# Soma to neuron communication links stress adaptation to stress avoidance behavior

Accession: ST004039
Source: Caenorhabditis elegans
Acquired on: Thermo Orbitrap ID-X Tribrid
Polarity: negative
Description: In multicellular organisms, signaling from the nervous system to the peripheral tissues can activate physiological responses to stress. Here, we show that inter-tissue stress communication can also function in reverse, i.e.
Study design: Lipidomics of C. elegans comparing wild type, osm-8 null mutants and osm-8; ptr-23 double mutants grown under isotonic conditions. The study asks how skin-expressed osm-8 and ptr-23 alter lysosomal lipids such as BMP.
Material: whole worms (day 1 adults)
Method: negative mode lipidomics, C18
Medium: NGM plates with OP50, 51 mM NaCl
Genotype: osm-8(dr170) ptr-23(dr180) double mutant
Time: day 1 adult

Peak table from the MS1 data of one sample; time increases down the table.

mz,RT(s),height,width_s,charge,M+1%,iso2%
337.1427,176,2.3e5,9,-,-,-
423.2025,176,2.0e5,11,-,-,-
599.4164,176,6.1e4,9,-,-,-
515.2495,176,5.8e4,40,-,-,-
358.1949,176,5.3e4,41,-,-,-
365.1812,176,4.2e4,11,-,-,-
469.2289,176,4.1e4,17,-,-,-
603.3392,178,1.5e5,14,-,-,-
301.1750,178,1.1e5,8,-,-,-
517.2652,178,1.1e5,18,-,-,-
443.2473,178,8.8e4,8,-,-,-
515.4063,178,6.7e4,6,-,-,-
543.2808,178,6.5e4,41,-,-,-
320.2593,178,6.4e4,11,-,-,-
752.4349,178,6.4e4,9,-,-,-
339.1393,178,5.9e4,6,-,-,-
702.3984,178,5.6e4,21,-,-,-
704.4137,178,4.2e4,20,-,-,-
668.3778,178,4.0e4,8,-,-,-
264.1604,179,2.2e5,23,1,19,-
458.8538,179,2.1e5,12,-,-,-
634.3720,179,1.8e5,9,1,41,-
456.8561,179,1.7e5,11,-,-,-
389.3270,179,1.2e5,12,-,-,-
460.8509,179,1.2e5,6,-,-,-
454.8585,179,6.9e4,11,-,-,-
976.5386,179,4.4e4,17,-,-,-
473.3116,179,4.1e4,9,-,-,-
547.2391,179,3.9e4,27,-,-,-
597.2889,181,1.8e5,15,1,39,-
546.2809,181,1.0e5,6,-,-,-
615.2997,181,5.7e4,14,-,-,-
664.3826,182,1.2e5,14,1,35,-
365.2120,184,2.3e5,12,-,-,-
437.2389,184,4.9e4,99,-,-,-
492.2728,185,1.3e5,11,-,-,-
301.0927,185,4.5e4,24,-,-,-
258.1426,185,4.4e4,27,-,-,-
690.3981,185,4.1e4,12,-,-,-
665.0611,187,9.5e4,6,-,-,-
589.2863,187,4.4e4,24,-,-,-
261.1705,187,4.1e4,36,-,-,-
377.2655,188,5.2e4,8,-,-,-
367.0887,190,2.1e5,11,-,-,-
734.4246,190,1.4e5,14,1,47,-
377.1640,190,1.3e5,12,-,-,-
599.2199,190,4.5e4,8,-,-,-
345.1187,190,4.5e4,116,-,-,-
365.1639,191,2.2e5,11,-,-,-
489.2783,191,1.8e5,6,-,-,-
425.1851,191,1.6e5,11,-,-,-
462.2424,191,4.9e4,62,-,-,-
476.2580,191,4.8e4,15,-,-,-
560.2967,193,3.3e5,6,-,-,-
296.2594,193,9.9e4,11,-,-,-
563.2711,193,8.1e4,14,-,-,-
360.2753,193,5.5e4,8,-,-,-
357.2042,193,4.5e4,9,-,-,-
397.2227,193,4.3e4,39,-,-,-
563.3071,193,4.2e4,35,-,-,-
621.3120,193,4.1e4,15,-,-,-
1006.6844,195,2.5e5,6,1,40,-
573.3295,195,7.8e4,20,-,-,-
274.1376,195,6.7e4,120,-,-,-
492.3089,195,6.7e4,9,-,-,-
549.2552,195,6.4e4,52,-,-,-
373.2593,195,5.3e4,14,-,-,-
435.1868,195,4.9e4,67,-,-,-
652.3829,195,4.9e4,11,-,-,-
254.2205,195,4.1e4,33,-,-,-
662.3645,196,1.0e5,14,-,-,-
402.2859,196,8.3e4,12,-,-,-
666.3985,196,7.4e4,9,-,-,-
566.3461,196,7.3e4,6,-,-,-
471.2233,196,6.5e4,27,-,-,-
473.2026,196,6.1e4,44,-,-,-
332.1431,196,5.8e4,116,-,-,-
435.2596,196,5.2e4,68,-,-,-
537.2551,196,4.7e4,23,-,-,-
281.1029,196,4.2e4,30,-,-,-
669.4083,198,3.1e5,11,1,40,-
381.1407,198,2.7e5,11,-,-,-
573.3899,198,2.0e5,8,-,-,-
513.3684,198,1.8e5,8,-,-,-
1115.7971,198,1.7e5,8,1,82,-
411.2748,198,1.6e5,17,-,-,-
1108.7537,198,1.4e5,6,-,-,-
506.3243,198,9.4e4,8,-,-,-
590.3804,198,8.5e4,6,-,-,-
529.2652,198,5.3e4,61,-,-,-
455.2647,198,5.2e4,30,-,-,-
471.3688,198,5.0e4,18,-,-,-
443.3010,198,4.8e4,40,-,-,-
555.3900,198,4.6e4,24,-,-,-
499.2910,198,4.5e4,26,-,-,-
575.3436,198,4.5e4,21,-,-,-
321.1918,198,4.3e4,11,-,-,-
751.4112,198,4.3e4,9,-,-,-
418.2160,198,4.2e4,9,-,-,-
471.2961,198,4.1e4,23,-,-,-
559.3125,199,5.7e4,47,-,-,-
416.2368,199,5.0e4,11,-,-,-
561.2907,199,4.5e4,6,-,-,-
434.2110,199,4.2e4,14,-,-,-
992.5339,199,3.9e4,12,-,-,-
310.2386,201,2.7e5,11,-,-,-
682.3930,201,9.2e4,9,-,-,-
549.2914,201,6.6e4,110,-,-,-
551.2707,201,4.5e4,35,-,-,-
311.1134,201,4.5e4,20,-,-,-
551.3069,201,4.1e4,21,-,-,-
559.3484,201,4.0e4,21,-,-,-
575.2707,201,3.9e4,23,-,-,-
447.0637,202,8.2e4,12,-,-,-
457.1568,202,7.7e4,6,-,-,-
533.2601,202,7.6e4,129,-,-,-
766.4506,202,5.7e4,12,-,-,-
646.3716,202,4.1e4,9,-,-,-
376.1691,202,4.1e4,52,-,-,-
344.2803,204,2.4e5,9,-,-,-
285.2435,204,9.9e4,29,-,-,-
589.3227,204,4.7e4,24,-,-,-
678.3981,205,3.2e5,11,1,39,-
560.2969,205,1.8e5,8,-,-,-
263.2015,205,1.6e5,11,-,-,-
716.4139,205,5.2e4,9,-,-,-
696.4089,205,4.7e4,11,-,-,-
484.3313,207,1.8e5,6,-,-,-
576.0937,207,7.6e4,8,-,-,-
760.4402,207,6.3e4,9,-,-,-
591.3021,207,4.8e4,14,-,-,-
481.2286,207,4.3e4,12,-,-,-
385.2592,208,9.2e4,46,-,-,-
693.0920,208,8.6e4,8,-,-,-
461.3119,208,7.4e4,18,-,-,-
419.2647,208,5.7e4,108,-,-,-
541.3744,208,5.4e4,17,-,-,-
555.4266,208,4.8e4,14,-,-,-
455.3012,208,4.8e4,14,-,-,-
361.1325,210,1.7e5,11,-,-,-
550.3147,210,1.1e5,14,-,-,-
774.4552,210,1.0e5,17,-,-,-
319.2276,210,1.0e5,8,-,-,-
495.1177,210,8.2e4,9,-,-,-
624.3324,210,7.6e4,8,-,-,-
724.4397,210,6.9e4,15,-,-,-
334.1586,210,5.5e4,18,-,-,-
513.1286,211,2.4e5,9,-,-,-
730.4293,211,1.8e5,18,1,46,-
606.3771,211,1.5e5,6,1,40,-
575.0932,211,1.4e5,11,-,-,-
509.3843,211,1.2e5,18,-,-,-
387.2748,211,1.2e5,15,-,-,-
704.4137,211,9.5e4,17,-,-,-
924.5227,211,6.5e4,44,-,-,-
499.3637,211,5.8e4,43,-,-,-
315.2177,211,5.7e4,6,-,-,-
283.2277,213,1.6e5,114,-,-,-
441.3218,213,1.2e5,26,-,-,-
329.2332,213,1.2e5,33,-,-,-
325.2382,213,1.0e5,44,-,-,-
942.5334,213,9.4e4,17,-,-,-
541.4106,213,8.6e4,37,-,-,-
576.3302,213,8.3e4,9,-,-,-
483.3323,213,8.3e4,32,-,-,-
323.2591,213,8.1e4,37,-,-,-
495.3686,213,7.5e4,23,-,-,-
457.3166,213,7.3e4,38,-,-,-
507.3320,213,6.4e4,9,-,-,-
499.3273,213,5.7e4,41,-,-,-
401.2905,213,4.8e4,26,-,-,-
413.3268,214,1.9e5,37,1,42,-
285.2070,214,1.9e5,59,-,-,-
355.2850,214,1.7e5,56,-,-,-
453.3581,214,1.5e5,41,-,-,-
367.2850,214,1.5e5,44,-,-,-
960.5438,214,1.4e5,21,1,55,-
369.2642,214,1.4e5,17,-,-,-
525.4157,214,1.3e5,37,-,-,-
353.2693,214,1.3e5,32,-,-,-
343.2486,214,1.2e5,20,-,-,-
950.5369,214,1.2e5,17,-,-,-
385.2956,214,1.1e5,29,-,-,-
257.1756,214,1.1e5,18,-,-,-
513.4157,214,1.0e5,38,-,-,-
456.3771,214,9.3e4,37,-,-,-
493.3895,214,9.0e4,44,-,-,-
862.4707,214,8.4e4,12,-,-,-
399.2748,214,8.4e4,70,-,-,-
355.2486,214,8.1e4,46,-,-,-
513.3427,214,8.0e4,17,-,-,-
946.5283,214,8.0e4,18,-,-,-
393.1759,214,7.2e4,8,-,-,-
501.3062,214,7.2e4,15,-,-,-
595.4577,214,6.9e4,62,-,-,-
569.4053,214,6.5e4,30,-,-,-
427.2697,214,6.0e4,35,-,-,-
481.3531,214,6.0e4,52,-,-,-
429.3217,214,5.8e4,32,-,-,-
301.2022,216,3.0e5,11,-,-,-
372.2752,216,2.5e5,8,-,-,-
441.1074,216,1.9e5,8,-,-,-
313.2383,216,1.8e5,55,-,-,-
411.3112,216,1.8e5,20,-,-,-
341.2329,216,1.7e5,58,-,-,-
439.3789,216,1.6e5,44,-,-,-
487.3271,216,1.6e5,9,-,-,-
469.3533,216,1.5e5,27,-,-,-
706.4290,216,1.3e5,11,1,51,-
722.4242,216,1.3e5,9,-,-,-
427.3425,216,1.2e5,30,-,-,-
299.2226,216,1.2e5,24,-,-,-
497.3844,216,1.1e5,46,-,-,-
339.2537,216,1.1e5,30,-,-,-
523.4000,216,1.1e5,29,-,-,-
423.3476,216,1.1e5,29,-,-,-
451.3425,216,1.0e5,30,-,-,-
567.4263,216,1.0e5,33,-,-,-
455.3375,216,9.1e4,40,-,-,-
399.3112,216,7.6e4,27,-,-,-
902.5388,216,7.3e4,50,-,-,-
525.3794,216,7.3e4,47,-,-,-
397.2592,216,6.7e4,43,-,-,-
412.3429,216,6.5e4,11,-,-,-
443.3374,216,6.3e4,21,-,-,-
393.2126,216,5.9e4,27,-,-,-
511.3639,216,5.2e4,15,-,-,-
527.3585,216,4.8e4,15,-,-,-
537.3794,216,4.6e4,11,-,-,-
937.5136,217,2.8e5,6,-,-,-
467.3738,217,2.4e5,35,1,37,-
530.1975,217,2.4e5,9,-,-,-
581.4420,217,1.6e5,6,-,-,-
944.5485,217,1.5e5,21,1,43,-
439.3425,217,1.5e5,20,-,-,-
465.2230,217,1.4e5,6,-,-,-
367.3214,217,1.4e5,59,-,-,-
948.5211,217,1.4e5,21,-,-,-
660.3877,217,1.3e5,9,-,-,-
569.1369,217,1.3e5,14,-,-,-
539.3948,217,1.1e5,23,-,-,-
409.2956,217,1.1e5,27,-,-,-
830.4811,217,9.6e4,17,-,-,-
483.4051,217,9.5e4,12,-,-,-
469.3168,217,8.8e4,17,-,-,-
625.4683,217,8.6e4,18,-,-,-
467.3374,217,8.5e4,35,-,-,-
548.2962,217,7.7e4,11,-,-,-
497.3479,217,6.9e4,46,-,-,-
485.3478,217,5.9e4,26,-,-,-
344.2802,219,3.4e5,6,-,-,-
327.2538,219,3.0e5,29,1,26,-
397.3319,219,2.1e5,33,-,-,-
425.3269,219,2.1e5,35,1,32,-
511.4002,219,1.6e5,29,-,-,-
396.2176,219,1.5e5,11,-,-,-
483.3687,219,1.4e5,26,-,-,-
481.3894,219,1.2e5,33,-,-,-
932.5274,219,1.2e5,14,-,-,-
425.2905,219,1.1e5,21,-,-,-
652.3826,219,1.1e5,9,-,-,-
397.2955,219,9.5e4,49,-,-,-
511.4365,219,9.3e4,40,-,-,-
745.4488,219,8.6e4,12,-,-,-
551.4314,219,8.1e4,44,-,-,-
471.3324,219,7.9e4,35,-,-,-
441.2490,219,7.2e4,26,-,-,-
439.3061,219,7.2e4,18,-,-,-
457.2804,219,7.0e4,55,-,-,-
527.4313,219,6.6e4,32,-,-,-
537.4156,219,6.3e4,35,-,-,-
597.4368,219,6.0e4,47,-,-,-
337.2747,219,5.7e4,27,-,-,-
367.2485,219,5.2e4,35,-,-,-
599.4525,219,5.1e4,17,-,-,-
455.3739,220,1.9e5,30,-,-,-
311.2590,220,1.8e5,41,-,-,-
409.3319,220,1.7e5,35,-,-,-
340.2934,220,1.6e5,41,-,-,-
395.3163,220,1.5e5,33,-,-,-
371.2800,220,1.3e5,27,-,-,-
539.4314,220,1.1e5,50,-,-,-
934.5435,220,7.0e4,38,-,-,-
564.3438,222,2.0e5,9,-,-,-
353.3057,222,1.6e5,43,-,-,-
325.2747,222,1.5e5,47,-,-,-
926.5388,222,1.4e5,33,1,54,-
748.4393,222,1.3e5,12,1,49,-
553.4106,222,8.5e4,37,-,-,-
569.4421,222,7.6e4,43,-,-,-
583.4212,222,6.9e4,43,-,-,-
946.5626,222,6.0e4,12,-,-,-
437.3269,222,5.3e4,21,-,-,-
470.3929,222,5.1e4,8,-,-,-
346.2595,222,4.8e4,46,-,-,-
816.4655,222,4.7e4,6,-,-,-
388.3064,223,2.6e5,8,-,-,-
405.2219,223,2.6e5,8,1,36,-
744.4450,223,2.2e5,14,-,-,-
383.3163,223,1.6e5,29,-,-,-
738.4556,223,1.6e5,8,-,-,-
720.4449,223,1.4e5,9,1,40,-
739.0189,223,1.4e5,6,-,-,-
437.3632,223,1.3e5,44,-,-,-
441.3581,223,9.1e4,40,-,-,-
357.2643,223,8.5e4,43,-,-,-
381.3006,223,8.3e4,49,-,-,-
513.3794,223,7.9e4,35,-,-,-
846.4760,223,7.8e4,37,-,-,-
565.4471,223,6.8e4,53,-,-,-
465.3946,223,6.2e4,61,-,-,-
541.3741,223,5.7e4,12,-,-,-
949.5259,223,4.9e4,8,-,-,-
390.1847,223,4.6e4,23,-,-,-
411.3476,225,3.5e5,34,-,-,-
517.3379,225,2.0e5,8,-,-,-
795.2727,225,1.6e5,8,-,-,-
681.2958,225,1.4e5,8,-,-,-
451.3789,225,1.3e5,37,-,-,-
309.2434,225,7.5e4,20,-,-,-
521.2241,225,6.2e4,8,-,-,-
387.2383,225,5.4e4,8,-,-,-
501.3064,225,5.2e4,49,-,-,-
637.4679,225,4.9e4,9,-,-,-
359.2200,226,2.6e5,8,-,-,-
299.0262,226,2.0e5,8,-,-,-
495.4052,226,1.4e5,37,-,-,-
469.3895,226,1.3e5,35,-,-,-
280.2281,226,1.0e5,6,-,-,-
616.3614,226,8.9e4,12,-,-,-
433.1716,226,7.7e4,9,-,-,-
962.5584,226,6.9e4,64,-,-,-
549.2916,226,6.2e4,29,-,-,-
385.1500,226,5.9e4,11,-,-,-
443.3011,226,5.7e4,30,-,-,-
507.3319,226,5.2e4,11,-,-,-
455.3011,226,4.3e4,37,-,-,-
440.3823,226,4.3e4,18,-,-,-
358.2959,228,1.8e5,14,-,-,-
423.2726,228,1.3e5,6,-,-,-
676.3802,228,1.2e5,11,-,-,-
398.3351,228,6.1e4,35,-,-,-
611.4524,228,5.1e4,40,-,-,-
561.3283,228,4.8e4,11,-,-,-
756.4445,228,4.0e4,9,-,-,-
414.3585,229,1.5e5,8,-,-,-
553.4472,229,1.0e5,53,-,-,-
590.3461,229,7.9e4,11,-,-,-
515.2860,229,4.8e4,17,-,-,-
441.2853,229,4.7e4,43,-,-,-
581.4786,229,4.6e4,32,-,-,-
692.4137,231,2.5e5,11,1,35,-
642.3774,231,1.0e5,8,-,-,-
974.5593,231,7.4e4,26,-,-,-
264.1603,231,5.3e4,8,-,-,-
487.2181,231,4.5e4,12,-,-,-
369.2431,233,3.0e5,8,1,26,-
427.3062,233,1.7e5,12,-,-,-
575.3458,233,1.4e5,6,-,-,-
341.1967,233,1.1e5,32,-,-,-
592.3618,233,7.1e4,9,-,-,-
770.4605,233,7.0e4,32,-,-,-
606.3407,233,5.7e4,8,-,-,-
379.3212,233,5.6e4,14,-,-,-
515.2496,233,4.8e4,15,-,-,-
579.4627,233,3.9e4,11,-,-,-
309.2045,234,1.4e5,6,-,-,-
914.5390,234,9.2e4,44,1,61,-
478.2936,234,8.1e4,6,-,-,-
683.0518,234,7.2e4,6,-,-,-
527.3586,234,6.8e4,8,-,-,-
718.4295,234,6.6e4,12,-,-,-
353.1602,234,4.8e4,11,-,-,-
531.2443,234,4.7e4,27,-,-,-
418.2159,234,4.7e4,14,-,-,-
305.1240,234,4.7e4,8,-,-,-
501.1286,236,1.2e5,24,-,-,-
481.4258,236,9.7e4,56,-,-,-
860.4910,236,9.2e4,40,1,62,-
439.1826,236,8.8e4,9,-,-,-
567.4629,236,7.4e4,47,-,-,-
876.4857,236,5.4e4,12,-,-,-
387.2749,236,4.3e4,37,-,-,-
386.2391,237,1.2e5,14,-,-,-
858.4763,237,8.1e4,29,-,-,-
634.3721,237,7.1e4,18,-,-,-
946.5641,237,6.5e4,15,-,-,-
491.2859,237,5.6e4,9,-,-,-
892.4816,237,5.2e4,21,-,-,-
463.2545,237,5.0e4,65,-,-,-
285.9997,237,4.9e4,17,-,-,-
470.3930,237,4.7e4,14,-,-,-
800.4713,237,4.3e4,24,-,-,-
453.2339,237,4.2e4,6,-,-,-
327.2904,239,1.6e5,8,-,-,-
412.3508,239,1.0e5,27,-,-,-
303.2201,239,8.7e4,12,-,-,-
274.1013,239,4.5e4,14,-,-,-
507.4052,239,4.2e4,12,-,-,-
309.2797,239,4.2e4,9,-,-,-
